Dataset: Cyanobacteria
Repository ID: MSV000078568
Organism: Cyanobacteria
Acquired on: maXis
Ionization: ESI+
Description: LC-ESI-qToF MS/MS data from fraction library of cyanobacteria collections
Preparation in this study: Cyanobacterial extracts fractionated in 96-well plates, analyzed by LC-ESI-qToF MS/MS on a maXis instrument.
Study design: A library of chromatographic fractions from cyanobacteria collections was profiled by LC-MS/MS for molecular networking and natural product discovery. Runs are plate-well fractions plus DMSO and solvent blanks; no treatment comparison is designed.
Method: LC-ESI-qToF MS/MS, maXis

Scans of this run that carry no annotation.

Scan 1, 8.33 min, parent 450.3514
450.355	100
249.130	12
358.308	11
433.365	11
221.047	11
264.923	10
365.219	10
285.113	10
440.131	10
223.117	10
259.840	10
448.230	10
155.107	10
243.962	10

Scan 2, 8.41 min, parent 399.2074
399.209	100
309.763	5
210.108	4
397.316	4
323.756	4
349.116	4
312.663	4
135.123	3
239.238	3
260.067	3
343.682	3
294.128	3
332.156	3
365.405	3

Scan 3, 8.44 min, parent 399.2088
399.211	100
243.073	2
336.184	2
156.149	2
368.742	2
283.268	2
347.850	2
213.053	1
187.040	1
356.247	1
370.241	1
211.206	1
270.318	1
263.235	1

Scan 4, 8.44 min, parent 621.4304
621.433	100
279.154	30
333.162	14
575.395	14
348.182	13
152.093	12
234.124	12
576.407	11
337.206	11
618.464	10
590.427	10
221.118	9
233.174	9
133.102	9

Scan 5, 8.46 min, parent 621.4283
621.436	100
619.467	12
575.390	11
279.155	8
251.126	7
557.383	7
601.443	6
348.188	6
603.455	6
619.425	6
349.200	5
619.383	5
321.204	5
171.120	5

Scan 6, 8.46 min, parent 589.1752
587.185	100
589.181	78
553.208	23
205.157	13
226.960	13
46.048	12
183.147	11
518.232	11
546.031	11
314.270	10
307.251	10
221.148	10
551.206	10
232.069	10

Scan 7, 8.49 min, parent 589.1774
589.181	100
587.183	72
515.228	4

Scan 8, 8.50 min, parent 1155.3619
589.180	100
591.178	74
587.181	51
590.182	38
593.172	24
553.208	17
588.185	17
551.211	16
525.776	11
594.161	9
592.187	9
153.094	9
590.331	9
604.210	9

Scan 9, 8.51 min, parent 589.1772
589.181	100
587.184	75
271.106	5
553.203	4
587.424	4
552.209	3

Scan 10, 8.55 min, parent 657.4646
657.471	100
461.275	13
303.700	12
258.988	11
509.249	11
431.218	10
163.155	10
167.010	10
333.206	10
345.153	10
377.166	10
487.385	10
314.271	10
349.120	9

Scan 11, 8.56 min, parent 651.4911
651.488	100
649.476	25
648.477	21
274.186	17
575.390	17
649.375	16
648.412	14
648.437	14
622.460	14
633.432	13
320.072	13
517.287	13
201.177	13
235.165	12

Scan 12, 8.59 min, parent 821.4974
821.504	100
819.505	25
497.309	19
560.856	11
584.369	10
728.888	10
327.256	9
388.150	9
771.484	9
392.183	9
319.220	9
498.311	9
554.263	9
494.576	8
